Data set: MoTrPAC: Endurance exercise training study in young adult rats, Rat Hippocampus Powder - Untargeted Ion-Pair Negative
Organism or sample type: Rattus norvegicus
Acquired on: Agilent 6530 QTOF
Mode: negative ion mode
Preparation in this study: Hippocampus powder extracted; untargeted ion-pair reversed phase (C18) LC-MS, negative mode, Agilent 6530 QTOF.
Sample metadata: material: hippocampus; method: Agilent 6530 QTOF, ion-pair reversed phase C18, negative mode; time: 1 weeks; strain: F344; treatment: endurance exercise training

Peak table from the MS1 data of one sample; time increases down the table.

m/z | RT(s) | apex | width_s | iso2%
628.044 | 152 | 2.1e3 | 26 | -
523.009 | 152 | 2.0e3 | 14 | -
483.053 | 152 | 1.7e3 | 13 | -
443.003 | 152 | 1.5e3 | 20 | -
610.062 | 152 | 1.5e3 | 7 | -
525.008 | 152 | 1.5e3 | 8 | -
710.045 | 152 | 1.4e3 | 9 | -
546.985 | 152 | 1.1e3 | 9 | -
703.000 | 153 | 1.3e3 | 13 | -
620.991 | 154 | 1.9e3 | 10 | -
1079.941 | 154 | 1.4e3 | 31 | -
463.011 | 155 | 2.7e3 | 17 | -
558.965 | 155 | 1.7e3 | 19 | -
554.971 | 155 | 1.3e3 | 12 | -
660.936 | 155 | 1.1e3 | 20 | -
480.986 | 156 | 2.9e3 | 14 | -
374.996 | 156 | 1.6e3 | 13 | -
562.985 | 156 | 1.6e3 | 23 | -
540.969 | 156 | 1.5e3 | 10 | -
299.006 | 156 | 1.4e3 | 28 | -
587.040 | 156 | 1.2e3 | 12 | -
476.964 | 156 | 1.2e3 | 23 | -
627.018 | 156 | 1.1e3 | 13 | -
216.854 | 157 | 2.9e3 | 52 | -
381.009 | 157 | 1.8e3 | 24 | -
545.013 | 157 | 1.6e3 | 21 | -
504.998 | 157 | 1.4e3 | 14 | -
1051.946 | 157 | 1.3e3 | 66 | -
734.925 | 157 | 1.2e3 | 23 | -
234.976 | 157 | 1.2e3 | 64 | -
550.886 | 157 | 1.1e3 | 21 | -
732.934 | 157 | 1.1e3 | 6 | -
638.971 | 158 | 2.4e3 | 23 | -
374.992 | 158 | 1.6e3 | 18 | -
614.923 | 158 | 1.4e3 | 7 | -
656.949 | 158 | 1.4e3 | 19 | -
714.956 | 158 | 1.3e3 | 19 | -
398.982 | 158 | 1.3e3 | 13 | -
538.996 | 159 | 2.7e3 | 10 | -
456.995 | 159 | 2.1e3 | 16 | -
